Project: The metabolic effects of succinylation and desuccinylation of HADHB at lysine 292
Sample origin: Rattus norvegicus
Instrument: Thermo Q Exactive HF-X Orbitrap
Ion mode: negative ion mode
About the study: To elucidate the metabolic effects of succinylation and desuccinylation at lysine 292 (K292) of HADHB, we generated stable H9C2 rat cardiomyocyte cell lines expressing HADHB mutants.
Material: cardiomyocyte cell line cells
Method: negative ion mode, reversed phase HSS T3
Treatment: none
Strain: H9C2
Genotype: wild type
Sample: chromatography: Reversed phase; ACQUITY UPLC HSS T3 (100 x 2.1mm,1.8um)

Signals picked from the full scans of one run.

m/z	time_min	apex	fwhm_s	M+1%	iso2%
427.298	6.64	8.3e5	16	-	-
476.279	6.65	5.4e6	10	-	-
109.087	6.65	4.4e6	6	-	-
294.179	6.65	3.6e6	8	-	-
109.334	6.65	2.8e6	6	-	-
132.867	6.65	2.2e6	34	-	-
434.324	6.65	2.1e6	4	-	-
521.351	6.65	1.2e6	6	-	-
109.210	6.65	1.2e6	4	-	-
518.342	6.65	1.2e6	4	-	-
151.025	6.65	9.2e5	11	-	-
548.364	6.66	5.8e6	7	47	-
578.344	6.66	5.0e6	7	-	-
351.052	6.66	3.2e6	5	-	-
872.678	6.66	2.5e6	4	-	-
243.009	6.66	9.3e5	40	-	-
433.316	6.67	3.9e6	6	-	-
94.979	6.67	3.6e6	6	-	-
132.899	6.67	2.5e6	16	-	-
92.020	6.67	2.0e6	5	-	-
509.352	6.67	1.8e6	4	-	-
771.522	6.67	1.6e6	10	-	-
511.301	6.67	1.2e6	37	-	-
78.269	6.67	1.2e6	4	-	-
91.956	6.67	1.1e6	4	-	-
349.055	6.68	6.4e6	5	-	-
474.319	6.68	5.0e6	7	-	-
791.564	6.68	2.2e6	13	-	-
474.284	6.68	2.2e6	14	-	-
371.244	6.68	1.1e6	8	-	-
356.263	6.68	1.1e6	29	-	-
476.312	6.68	1.0e6	5	-	-
820.597	6.68	1.0e6	13	-	-
257.176	6.70	3.7e6	5	-	-
229.180	6.70	2.1e6	28	-	-
464.279	6.70	1.9e6	6	-	-
737.535	6.70	1.2e6	13	-	-
964.644	6.70	1.2e6	4	-	-
788.535	6.70	9.6e5	8	-	-
136.862	6.70	9.4e5	21	-	-
434.268	6.70	9.1e5	6	-	-
617.272	6.70	8.3e5	7	-	-
277.144	6.71	6.2e6	6	-	-
422.266	6.71	2.5e6	5	-	-
776.550	6.71	1.8e6	7	-	-
211.170	6.71	1.0e6	3	-	-
793.575	6.71	8.8e5	7	-	-
450.263	6.71	8.6e5	5	-	-
265.130	6.71	8.5e5	18	-	-
824.573	6.71	8.1e5	8	-	-
544.264	6.72	2.3e6	13	-	-
568.266	6.72	2.0e6	13	50	-
566.343	6.72	1.6e6	4	-	-
239.164	6.72	1.4e6	7	-	-
582.374	6.72	1.3e6	6	-	-
255.105	6.72	1.1e6	5	-	-
120.037	6.72	1.1e6	9	-	-
297.280	6.72	1.0e6	8	-	-
241.144	6.72	7.3e5	7	-	-
334.205	6.72	6.2e5	7	-	-
223.097	6.73	3.3e6	4	-	-
628.359	6.73	1.7e6	7	-	-
778.564	6.73	1.4e6	7	-	-
846.625	6.73	1.2e6	11	-	-
139.075	6.73	1.1e6	4	-	-
447.064	6.73	1.1e6	10	-	-
333.119	6.73	9.4e5	4	-	-
743.539	6.73	9.0e5	4	-	-
552.328	6.73	8.3e5	3	-	-
847.617	6.73	7.7e5	6	-	-
806.498	6.73	5.7e5	7	-	-
448.064	6.73	5.5e5	6	-	-
299.222	6.75	6.0e6	7	18	-
106.040	6.75	5.7e6	5	-	-
134.864	6.75	1.9e6	32	-	-
765.541	6.75	1.1e6	3	-	-
247.218	6.75	5.8e5	3	-	-
301.016	6.76	2.9e6	12	-	-
560.486	6.76	2.0e6	4	-	-
263.165	6.76	1.6e6	5	-	-
310.282	6.76	1.0e6	8	-	-
391.064	6.76	9.7e5	9	-	-
479.334	6.76	7.7e5	3	-	-
833.517	6.76	5.2e5	5	-	-
343.168	6.77	4.6e6	4	21	37
582.518	6.77	3.2e6	4	-	-
267.195	6.77	2.9e6	16	-	-
510.496	6.77	2.8e6	5	-	-
509.488	6.77	2.2e6	4	-	-
511.500	6.77	2.1e6	4	-	-
591.464	6.77	1.5e6	4	-	-
307.205	6.77	1.3e6	7	-	-
559.482	6.77	1.3e6	3	-	-
570.277	6.77	1.0e6	6	-	-
804.584	6.77	9.3e5	3	-	-
329.190	6.77	7.2e5	4	-	-
460.281	6.77	6.9e5	3	-	-
302.015	6.77	6.8e5	5	-	-
103.039	6.77	6.8e5	5	-	-
231.139	6.77	6.3e5	6	-	-
144.990	6.77	6.2e5	5	-	-
335.295	6.78	2.9e6	10	25	-
461.368	6.78	2.6e6	7	32	-
209.154	6.78	1.8e6	12	-	-
116.937	6.78	8.3e5	6	-	-
342.246	6.78	5.6e5	8	-	-
255.197	6.80	5.3e6	6	19	-
239.069	6.80	3.5e6	4	-	-
383.206	6.80	2.2e6	3	-	-
337.132	6.80	1.4e6	4	-	-
744.552	6.80	1.4e6	13	-	-
353.108	6.80	1.3e6	5	-	-
604.364	6.80	1.1e6	7	-	-
455.241	6.80	1.0e6	25	-	-
323.186	6.80	8.6e5	5	-	-
125.023	6.80	5.6e5	5	-	-
502.294	6.81	5.6e6	8	30	-
449.044	6.81	1.4e6	10	-	-
701.528	6.81	8.2e5	11	-	-
768.551	6.81	7.3e5	8	-	-
89.027	6.81	6.6e5	7	-	-
107.035	6.81	6.2e5	7	-	-
766.544	6.82	2.8e6	8	-	-
530.301	6.82	2.3e6	5	-	-
448.280	6.82	1.8e6	4	-	-
452.033	6.82	1.8e6	11	-	-
525.303	6.82	1.6e6	8	-	-
767.535	6.82	1.2e6	5	-	-
726.543	6.82	1.0e6	22	-	-
453.031	6.82	8.7e5	9	-	-
197.154	6.83	5.3e6	11	11	-
295.228	6.83	3.1e6	7	-	-
233.189	6.83	3.0e6	4	-	-
541.083	6.83	1.7e6	10	-	-
389.206	6.83	1.1e6	3	-	-
719.489	6.83	8.6e5	9	-	-
287.223	6.83	8.3e5	25	-	-
724.519	6.85	2.2e6	26	-	-
220.170	6.85	1.4e6	6	-	-
505.426	6.85	1.1e6	4	-	-
343.227	6.85	1.1e6	5	-	-
311.186	6.85	8.9e5	7	-	-
241.056	6.85	6.9e5	12	-	-
190.948	6.85	6.9e5	10	-	-
451.032	6.86	4.2e6	11	-	-
431.030	6.86	3.2e6	11	42	24
241.038	6.86	2.3e6	4	-	-
237.091	6.86	1.6e6	10	-	-
205.123	6.86	1.4e6	3	-	-
834.525	6.86	1.1e6	5	-	-
314.938	6.86	1.0e6	25	-	-
323.222	6.86	1.0e6	18	-	-
297.206	6.86	1.0e6	29	-	-
435.287	6.86	1.0e6	20	-	-
281.211	6.86	9.2e5	19	-	-
483.308	6.86	8.1e5	8	-	-
793.491	6.86	7.5e5	7	-	-
450.042	6.86	6.9e5	7	-	-
421.271	6.86	6.8e5	28	-	-
281.175	6.86	6.2e5	11	-	-
158.081	6.86	6.1e5	7	-	-
528.309	6.87	5.7e6	7	35	-
313.237	6.87	5.4e6	6	-	-
148.992	6.87	3.3e6	17	-	-
344.978	6.87	2.3e6	56	-	-
776.551	6.87	2.1e6	21	58	-
700.522	6.87	2.1e6	13	-	-
247.187	6.87	1.8e6	4	-	-
527.027	6.87	1.8e6	18	-	-
319.227	6.87	1.7e6	4	-	-
499.070	6.87	1.6e6	4	-	-
305.189	6.87	1.5e6	6	-	-
98.024	6.87	1.5e6	29	-	-
109.039	6.87	1.3e6	9	-	-
137.023	6.87	1.0e6	28	-	-
348.221	6.87	8.8e5	21	-	-
275.167	6.87	8.8e5	13	-	-
325.202	6.87	7.8e5	11	-	-
138.889	6.87	7.5e5	15	-	-
144.991	6.87	6.1e5	50	-	-
325.238	6.88	1.0e6	21	-	-
100.003	6.88	8.2e5	19	-	-
136.050	6.88	7.7e5	16	-	-
572.337	6.88	6.7e5	3	-	-
106.980	6.90	5.5e6	65	-	-
244.984	6.90	3.6e6	62	-	-
280.983	6.90	2.8e6	30	-	-
243.195	6.90	2.2e6	6	-	-
137.891	6.90	2.2e6	16	-	-
570.284	6.90	1.3e6	10	-	-
621.300	6.90	8.7e5	9	-	-
247.170	6.91	4.6e6	4	-	-
343.285	6.91	2.2e6	7	-	-
283.234	6.91	1.8e6	9	-	-
506.324	6.91	1.7e6	5	-	-
857.519	6.91	1.2e6	5	-	-
736.526	6.91	1.1e6	18	-	-
293.212	6.91	8.6e5	13	-	-
136.963	6.91	7.8e5	11	-	-
262.181	6.92	1.6e6	2	-	-
174.014	6.92	1.5e6	18	-	-
556.314	6.92	1.1e6	4	-	-
316.935	6.92	1.0e6	28	-	-
250.181	6.92	9.4e5	7	-	-
597.305	6.92	9.0e5	12	-	-
345.243	6.92	8.5e5	6	-	-
142.050	6.92	6.6e5	8	-	-
259.191	6.92	5.9e5	5	-	-
132.899	6.93	3.7e6	15	-	-
409.023	6.93	3.1e6	5	36	46
379.314	6.93	2.9e6	5	-	-
357.013	6.93	2.7e6	7	29	-
380.319	6.93	2.2e6	4	-	-
555.272	6.93	2.0e6	21	-	-
377.040	6.93	1.7e6	3	-	-
700.531	6.93	1.6e6	18	-	-
319.241	6.93	1.6e6	4	-	-
343.169	6.93	1.6e6	5	-	-
240.060	6.93	1.5e6	13	-	-
365.266	6.93	1.0e6	19	-	-
475.288	6.93	9.6e5	20	-	-
179.034	6.93	7.6e5	6	-	-
93.260	6.93	7.5e5	6	-	-
536.258	6.93	6.6e5	7	-	-
499.330	6.93	6.0e5	5	-	-
85.028	6.93	5.3e5	9	-	-
109.083	6.93	4.9e5	5	-	-
433.064	6.95	6.1e6	5	29	20
567.531	6.95	3.1e6	7	39	-
393.336	6.95	2.1e6	7	-	-
409.272	6.95	1.6e6	19	-	-
510.997	6.95	1.4e6	10	-	-
329.268	6.95	1.4e6	7	-	-
792.556	6.95	1.3e6	10	-	-
333.170	6.95	7.7e5	4	-	-
725.524	6.95	7.4e5	14	-	-
113.034	6.95	6.0e5	8	-	-
279.091	6.96	6.1e6	4	26	-
343.207	6.96	3.8e6	5	21	-
297.279	6.96	3.5e6	9	27	-
251.060	6.96	1.3e6	4	-	-
439.301	6.96	1.0e6	4	-	-
791.551	6.96	9.6e5	5	-	-
432.311	6.96	7.2e5	11	-	-
371.064	6.97	2.6e6	11	-	-
307.122	6.97	2.3e6	5	-	-
372.067	6.97	1.2e6	6	-	-
284.222	6.97	1.2e6	4	-	-
767.546	6.97	9.1e5	15	-	-
554.291	6.97	6.6e5	8	-	-
127.017	6.97	5.0e5	7	-	-
223.170	6.98	3.2e6	7	-	-
420.141	6.98	1.9e6	4	-	-
444.182	6.98	1.6e6	3	-	-
528.028	6.98	7.5e5	6	-	-
701.528	6.98	6.4e5	7	-	-
300.199	7.00	3.5e6	10	21	-
361.201	7.00	3.1e6	7	-	-
790.550	7.00	1.6e6	5	-	-
795.522	7.00	1.4e6	10	-	-
275.150	7.00	1.2e6	4	-	-
760.518	7.00	1.0e6	21	-	-
357.077	7.00	6.7e5	10	-	-
125.023	7.00	4.7e5	7	-	-
411.152	7.01	1.3e6	5	-	-
413.363	7.01	7.8e5	6	-	-
778.575	7.01	6.7e5	8	-	-
717.524	7.01	6.6e5	4	-	-
401.327	7.01	5.4e5	4	-	-
211.170	7.02	2.7e6	9	-	-
357.301	7.02	7.2e5	9	-	-
211.133	7.02	5.9e5	4	-	-
95.024	7.02	5.4e5	10	-	-
211.080	7.02	4.9e5	8	-	-
327.253	7.03	3.5e6	5	28	-
325.311	7.03	1.4e6	9	-	-
167.019	7.03	1.1e6	7	-	-
201.957	7.03	5.5e5	13	-	-
353.201	7.05	5.4e6	8	17	-
225.061	7.05	5.1e6	4	16	-
774.535	7.05	4.8e6	38	-	-
205.159	7.05	3.1e6	4	17	-
243.195	7.05	2.8e6	6	-	-
150.008	7.05	1.6e6	3	-	-
507.272	7.05	1.4e6	13	-	-
387.096	7.05	1.3e6	3	-	-
151.005	7.05	1.1e6	3	-	-
251.111	7.05	8.1e5	8	-	-
794.500	7.05	6.8e5	8	-	-
557.287	7.05	6.4e5	7	-	-
764.530	7.05	6.3e5	14	-	-
281.173	7.05	5.5e5	3	-	-
423.073	7.06	3.4e6	4	-	-
407.257	7.06	3.3e6	10	-	-
771.517	7.06	3.0e6	26	-	-
156.943	7.06	2.5e6	19	-	-
259.191	7.06	2.3e6	4	-	-
820.521	7.06	1.9e6	17	-	-
795.511	7.06	1.9e6	37	69	-
821.532	7.06	1.8e6	16	63	-
769.502	7.06	1.6e6	10	-	-
437.263	7.06	1.6e6	7	-	-
481.255	7.06	1.5e6	22	-	-
363.220	7.06	1.5e6	9	-	-
509.019	7.06	1.4e6	19	-	-
103.002	7.06	1.4e6	16	-	-
345.208	7.06	1.4e6	20	-	-
797.526	7.06	1.4e6	19	-	-
160.937	7.06	1.2e6	20	-	-
528.269	7.06	1.1e6	24	-	-
466.299	7.06	1.1e6	9	-	-
133.013	7.06	1.1e6	22	-	-
333.209	7.06	1.0e6	11	-	-
406.255	7.06	9.7e5	16	-	-
188.951	7.06	9.3e5	25	-	-
305.177	7.06	8.6e5	3	-	-
300.026	7.06	8.5e5	14	-	-
743.484	7.06	8.2e5	11	-	-
321.173	7.06	8.1e5	10	-	-
259.128	7.06	7.3e5	4	-	-
321.242	7.06	7.2e5	12	-	-
495.273	7.06	7.1e5	8	-	-
291.198	7.06	6.7e5	12	-	-
379.075	7.06	6.4e5	13	-	-
159.938	7.07	4.9e6	19	12	-
463.282	7.07	3.3e6	24	-	-
314.251	7.07	2.9e6	39	-	-
443.294	7.07	2.6e6	14	-	-
180.989	7.07	2.0e6	48	-	-
183.004	7.07	1.7e6	13	-	-
719.489	7.07	1.5e6	19	-	-
759.518	7.07	1.4e6	21	-	-
350.896	7.07	1.4e6	37	-	-
107.984	7.07	1.3e6	18	-	-
413.036	7.07	1.3e6	7	-	-
360.220	7.07	1.1e6	7	-	-
350.216	7.07	1.0e6	8	-	-
733.499	7.07	9.3e5	13	-	-
190.948	7.07	8.2e5	5	-	-
143.034	7.07	7.6e5	14	-	-
351.184	7.07	7.4e5	13	-	-
351.220	7.07	6.9e5	10	-	-
467.304	7.07	6.6e5	14	-	-
339.253	7.07	6.5e5	17	-	-
139.944	7.07	6.4e5	12	-	-
523.062	7.07	6.3e5	13	-	-
251.128	7.07	6.2e5	6	-	-
415.033	7.07	6.1e5	13	-	-
122.975	7.07	5.7e5	13	-	-
561.234	7.07	5.1e5	7	-	-
431.150	7.08	5.7e6	10	28	-
362.235	7.08	4.4e6	11	18	-
257.211	7.08	2.6e6	5	-	-
482.305	7.08	2.5e6	14	30	-
135.970	7.08	1.6e6	24	-	-
372.304	7.08	1.4e6	5	-	-
319.227	7.08	7.1e5	12	-	-
265.131	7.08	6.9e5	12	-	-
446.997	7.08	6.3e5	11	-	-
273.207	7.08	5.7e5	8	-	-
109.982	7.08	5.5e5	11	-	-
126.904	7.08	5.2e5	9	-	-
319.194	7.10	4.5e6	19	-	-
310.177	7.10	2.1e6	10	-	-
449.056	7.10	1.8e6	9	-	-
409.311	7.10	1.5e6	6	-	-
313.165	7.10	1.5e6	21	-	-
276.159	7.10	1.4e6	3	-	-
505.048	7.10	1.2e6	9	38	-
115.002	7.10	1.1e6	31	-	-
390.268	7.10	1.0e6	23	-	-
559.035	7.10	9.9e5	7	-	-
408.257	7.10	8.7e5	14	-	-
823.545	7.10	6.9e5	16	-	-
377.079	7.10	6.6e5	15	-	-
183.012	7.10	5.1e5	16	-	-
81.295	7.10	4.7e5	21	-	-
263.164	7.11	3.4e6	5	-	-
478.344	7.11	1.3e6	3	-	-
309.243	7.11	1.3e6	7	-	-
90.009	7.11	1.3e6	7	-	-
411.039	7.11	1.0e6	9	-	-
725.535	7.11	5.5e5	18	-	-
552.272	7.11	5.4e5	10	-	-
323.171	7.12	1.4e6	4	-	-
648.451	7.12	1.4e6	4	-	-
233.103	7.12	1.3e6	3	-	-
264.160	7.12	8.9e5	4	-	-
413.139	7.12	8.8e5	8	-	-
194.988	7.12	8.7e5	38	-	-
282.995	7.12	7.2e5	11	-	-
465.340	7.12	6.7e5	3	-	-
404.950	7.12	6.4e5	6	-	-
346.926	7.12	4.7e5	5	-	-
83.024	7.13	5.8e6	5	-	-
157.051	7.13	1.7e6	6	-	-
353.163	7.13	1.3e6	3	-	-
357.222	7.13	1.2e6	5	-	-
406.948	7.13	9.8e5	4	-	-
790.548	7.13	7.7e5	23	-	-
